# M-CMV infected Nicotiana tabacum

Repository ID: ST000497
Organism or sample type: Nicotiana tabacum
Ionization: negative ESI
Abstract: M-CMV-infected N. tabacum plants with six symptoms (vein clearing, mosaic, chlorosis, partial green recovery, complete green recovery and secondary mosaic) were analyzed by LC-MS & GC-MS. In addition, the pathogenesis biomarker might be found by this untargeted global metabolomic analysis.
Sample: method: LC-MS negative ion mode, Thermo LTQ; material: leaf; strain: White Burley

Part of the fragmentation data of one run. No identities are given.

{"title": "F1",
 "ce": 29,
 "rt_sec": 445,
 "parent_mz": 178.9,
 "mass": [88.8,106.6,112.7,118.8,130.6,134.7,140.8,143.0,148.8,158.5,160.8,179.0],
 "relInt": [11,4,6,11,7,100,3,20,3,4,51,6]}

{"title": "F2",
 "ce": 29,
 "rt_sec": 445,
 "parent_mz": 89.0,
 "mass": [87.7,88.8],
 "relInt": [8,100]}

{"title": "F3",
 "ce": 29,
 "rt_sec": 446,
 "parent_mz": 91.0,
 "mass": [90.6],
 "relInt": [100]}

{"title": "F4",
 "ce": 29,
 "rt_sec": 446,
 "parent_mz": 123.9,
 "mass": [61.8,79.0,79.8,96.9,103.8,104.8,105.9,123.9],
 "relInt": [100,12,73,3,10,12,3,63]}

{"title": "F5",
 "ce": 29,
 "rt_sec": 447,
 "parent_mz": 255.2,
 "mass": [129.0,160.8,171.2,179.3,193.1,197.0,211.2,226.1,227.3,229.1,231.8,233.0,236.2,237.3,238.3,239.2,241.1,241.8,245.0,247.0,250.5,255.2],
 "relInt": [7,3,6,3,7,3,11,9,5,5,20,5,3,12,2,11,33,17,9,3,7,100]}

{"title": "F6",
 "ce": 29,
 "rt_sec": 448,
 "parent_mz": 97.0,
 "mass": [52.6,96.8],
 "relInt": [4,100]}

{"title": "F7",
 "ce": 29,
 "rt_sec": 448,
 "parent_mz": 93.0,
 "mass": [73.9,92.7],
 "relInt": [1,100]}

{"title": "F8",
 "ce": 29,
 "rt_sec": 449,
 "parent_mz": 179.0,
 "mass": [88.7,105.9,118.9,125.0,130.9,134.1,134.9,142.8,148.9,160.2,161.0],
 "relInt": [14,5,20,3,6,7,100,14,5,4,62]}

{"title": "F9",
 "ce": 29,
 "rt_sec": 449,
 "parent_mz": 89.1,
 "mass": [70.9,88.7],
 "relInt": [1,100]}

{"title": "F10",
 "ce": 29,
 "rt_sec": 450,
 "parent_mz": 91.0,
 "mass": [70.9,72.9,90.8],
 "relInt": [1,1,100]}
